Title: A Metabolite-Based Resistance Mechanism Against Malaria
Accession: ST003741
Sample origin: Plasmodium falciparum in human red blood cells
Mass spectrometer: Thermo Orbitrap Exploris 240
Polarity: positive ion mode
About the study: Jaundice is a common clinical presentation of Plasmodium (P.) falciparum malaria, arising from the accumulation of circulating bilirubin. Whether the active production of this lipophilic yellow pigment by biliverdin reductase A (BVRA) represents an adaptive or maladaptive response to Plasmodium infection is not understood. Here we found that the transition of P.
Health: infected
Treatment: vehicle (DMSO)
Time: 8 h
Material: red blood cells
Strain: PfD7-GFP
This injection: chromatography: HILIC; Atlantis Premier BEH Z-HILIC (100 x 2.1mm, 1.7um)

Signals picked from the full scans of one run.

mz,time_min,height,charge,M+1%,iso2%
133.0986,5.04,2.0e5,-,-,-
204.1173,5.05,2.0e5,-,-,-
205.1282,5.05,1.5e5,-,-,-
204.1124,5.05,8.9e4,-,-,-
92.1100,5.07,5.0e5,-,-,-
79.0210,5.10,3.9e5,-,-,-
138.1154,5.10,2.6e5,-,-,-
745.2743,5.10,8.3e4,1,54,-
461.3576,5.11,1.8e5,-,-,-
749.2756,5.11,1.5e5,1,26,-
319.1154,5.13,1.7e5,1,17,35
769.2511,5.13,6.9e4,1,49,-
87.0995,5.14,4.1e5,-,-,-
234.0265,5.14,1.3e5,-,-,-
275.0531,5.14,1.2e5,-,-,-
132.0990,5.16,6.1e5,-,-,-
748.2727,5.16,5.2e5,-,-,-
132.1050,5.16,4.2e5,-,-,-
204.1167,5.16,2.2e5,-,-,-
173.1280,5.16,7.8e4,-,-,-
92.1100,5.18,5.8e5,-,-,-
60.0442,5.18,3.8e5,-,-,-
754.2867,5.18,1.0e5,1,45,-
307.0433,5.18,8.7e4,-,-,-
132.1072,5.19,1.3e5,-,-,-
341.0974,5.19,7.1e4,-,-,-
269.0875,5.19,6.5e4,-,-,-
133.0994,5.21,1.6e5,-,-,-
212.1060,5.21,7.7e4,-,-,-
360.1982,5.21,7.5e4,-,-,-
263.1678,5.24,4.8e5,1,4,-
171.1489,5.24,2.6e5,-,-,-
700.1367,5.24,8.9e4,1,43,-
139.1223,5.24,7.2e4,-,-,-
209.0915,5.24,7.1e4,-,-,-
201.1312,5.24,6.5e4,-,-,-
114.0660,5.27,2.3e5,-,-,-
76.0391,5.27,2.2e5,-,-,-
202.1435,5.27,6.6e4,-,-,-
83.0602,5.28,2.0e5,-,-,-
184.9852,5.30,3.6e5,1,7,-
466.2639,5.30,7.4e4,-,-,-
172.1329,5.32,6.0e5,-,-,-
195.1224,5.32,3.3e5,-,-,-
104.1068,5.32,1.1e5,-,-,-
374.3007,5.32,8.2e4,1,20,-
200.1278,5.33,5.4e5,-,-,-
217.1543,5.36,7.7e4,-,-,-
159.1489,5.36,7.4e4,-,-,-
92.1100,5.38,2.8e5,-,-,-
194.1172,5.38,1.3e5,-,-,-
260.1059,5.41,6.5e4,-,-,-
184.9852,5.42,3.0e5,-,-,-
79.0210,5.42,2.9e5,-,-,-
182.0574,5.42,2.4e5,-,-,-
83.0602,5.42,1.9e5,-,-,-
194.1172,5.42,1.3e5,-,-,-
526.3602,5.45,7.4e4,1,30,-
79.0210,5.47,2.9e5,-,-,-
144.0965,5.47,1.4e5,-,-,-
145.0987,5.47,1.1e5,-,-,-
144.0475,5.47,6.6e4,-,-,-
182.0574,5.48,3.3e5,-,-,-
144.0978,5.48,2.4e5,-,-,-
195.1224,5.50,2.7e5,-,-,-
144.0977,5.50,2.5e5,-,-,-
132.0987,5.50,2.3e5,-,-,-
92.1100,5.52,4.7e5,-,-,-
260.1236,5.52,7.7e4,-,-,-
74.0963,5.55,5.2e5,-,-,-
182.0574,5.56,4.2e5,-,-,-
749.2759,5.56,8.4e4,-,-,-
116.0817,5.56,6.9e4,-,-,-
132.0985,5.58,2.6e5,-,-,-
188.1390,5.59,3.6e5,-,-,-
145.0987,5.59,1.7e5,-,-,-
133.0987,5.59,1.4e5,-,-,-
319.1157,5.59,1.2e5,-,-,-
266.1083,5.59,1.0e5,-,-,-
80.0493,5.59,6.7e4,-,-,-
144.1053,5.61,4.4e5,-,-,-
79.0210,5.61,2.5e5,-,-,-
138.1155,5.61,2.2e5,-,-,-
69.0697,5.61,1.6e5,-,-,-
175.0863,5.61,1.2e5,-,-,-
181.9879,5.61,9.1e4,-,-,-
265.1207,5.61,8.0e4,-,-,-
182.0574,5.62,5.6e5,-,-,-
144.1076,5.62,1.2e5,-,-,-
195.1224,5.64,2.8e5,-,-,-
279.1335,5.64,1.7e5,-,-,-
132.1061,5.64,1.1e5,-,-,-
188.1390,5.65,4.2e5,1,11,-
132.1045,5.65,2.7e5,-,-,-
447.2554,5.65,2.0e5,1,21,-
145.1078,5.65,1.6e5,-,-,-
144.0476,5.65,8.5e4,-,-,-
760.2730,5.65,7.5e4,-,-,-
265.1020,5.65,7.4e4,-,-,-
122.0710,5.67,2.7e5,-,-,-
203.1580,5.67,1.1e5,-,-,-
144.1083,5.67,9.1e4,-,-,-
144.1261,5.67,6.7e4,-,-,-
408.2057,5.69,3.3e5,1,22,-
145.0987,5.69,2.1e5,1,13,-
166.0835,5.70,1.9e5,1,13,-
309.1182,5.70,1.3e5,-,-,-
759.2695,5.70,1.2e5,-,-,-
274.1216,5.70,6.8e4,-,-,-
276.1007,5.72,3.9e5,-,-,-
190.1434,5.72,8.6e4,-,-,-
188.1390,5.73,4.6e5,-,-,-
79.0210,5.73,2.5e5,-,-,-
360.1984,5.76,2.8e5,1,15,-
184.9852,5.76,2.7e5,-,-,-
194.1172,5.76,2.1e5,-,-,-
189.0735,5.76,1.3e5,-,-,-
329.2065,5.76,7.0e4,-,-,-
406.7845,5.76,6.7e4,2,45,-
111.0915,5.79,3.3e5,-,-,-
178.0859,5.79,6.7e4,-,-,-
277.1043,5.81,9.9e4,-,-,-
114.0660,5.84,2.3e5,-,-,-
83.0602,5.84,2.1e5,-,-,-
164.1278,5.84,1.7e5,-,-,-
261.1805,5.84,1.3e5,1,15,-
118.0801,5.84,1.1e5,-,-,-
79.0210,5.87,2.4e5,-,-,-
355.1137,5.87,6.4e4,-,-,-
362.2221,5.89,7.5e4,-,-,-
520.2504,5.90,3.1e5,1,25,-
118.0832,5.90,3.1e5,-,-,-
156.0418,5.92,5.6e5,1,6,10
186.1121,5.92,5.4e5,1,12,-
355.1201,5.95,5.3e5,1,10,-
303.1909,5.95,3.8e5,1,17,-
118.0681,5.95,6.9e4,-,-,-
195.1224,5.96,2.9e5,-,-,-
356.1149,5.96,2.9e5,-,-,-
471.1955,5.96,1.5e5,1,26,-
433.2397,5.96,1.3e5,-,-,-
257.1467,5.96,1.1e5,1,17,-
636.3338,5.96,7.3e4,-,-,-
194.1172,5.98,2.9e5,-,-,-
455.2217,5.98,1.4e5,-,-,-
733.2542,5.98,9.7e4,-,-,-
346.2330,5.99,1.7e5,1,16,-
146.0921,6.01,2.9e5,-,-,-
140.0679,6.01,1.7e5,-,-,-
508.0021,6.01,1.0e5,-,-,-
299.1345,6.02,4.7e5,1,15,-
150.0580,6.02,2.6e5,-,-,-
653.2964,6.02,1.3e5,1,30,-
184.0899,6.02,8.2e4,-,-,-
361.2188,6.04,4.7e5,-,-,-
184.1328,6.04,4.3e5,-,-,-
119.0829,6.04,2.8e5,-,-,-
317.1581,6.04,1.1e5,-,-,-
669.2704,6.04,9.7e4,1,30,-
372.0805,6.04,7.5e4,-,-,-
72.0806,6.06,1.0e5,-,-,-
273.1207,6.06,9.1e4,-,-,-
118.0925,6.07,1.3e5,-,-,-
118.1035,6.07,9.7e4,-,-,-
118.0888,6.09,6.0e5,-,-,-
118.0917,6.09,1.0e5,-,-,-
118.1039,6.09,8.9e4,-,-,-
215.1386,6.10,1.8e5,-,-,-
358.2331,6.10,1.4e5,1,17,-
79.0210,6.12,2.0e5,-,-,-
90.0547,6.12,1.5e5,-,-,-
138.0547,6.18,2.1e5,-,-,-
383.1377,6.21,2.7e5,1,16,-
184.9852,6.21,2.6e5,-,-,-
83.0602,6.21,1.8e5,-,-,-
60.0555,6.22,2.9e5,-,-,-
146.1649,6.22,1.6e5,-,-,-
203.2226,6.22,9.3e4,-,-,-
162.0758,6.22,9.1e4,-,-,-
104.0526,6.24,1.0e5,-,-,-
138.0483,6.24,9.3e4,-,-,-
333.2742,6.24,7.9e4,1,22,-
155.0685,6.24,7.4e4,-,-,-
133.0315,6.25,2.1e5,-,-,-
79.0210,6.25,1.8e5,-,-,-
166.0859,6.25,1.3e5,1,14,-
614.2707,6.27,1.3e5,-,-,-
158.0676,6.27,7.6e4,-,-,-
389.3117,6.27,7.0e4,-,-,-
241.1610,6.30,8.4e4,-,-,-
184.9852,6.32,2.5e5,-,-,-
130.1588,6.32,2.2e5,-,-,-
150.1122,6.32,1.3e5,-,-,-
374.3007,6.32,7.2e4,-,-,-
72.0806,6.33,1.4e5,-,-,-
194.1172,6.35,3.2e5,-,-,-
470.8107,6.38,1.9e5,-,-,-
511.8372,6.38,1.5e5,-,-,-
146.1132,6.38,1.3e5,-,-,-
535.8372,6.38,1.2e5,-,-,-
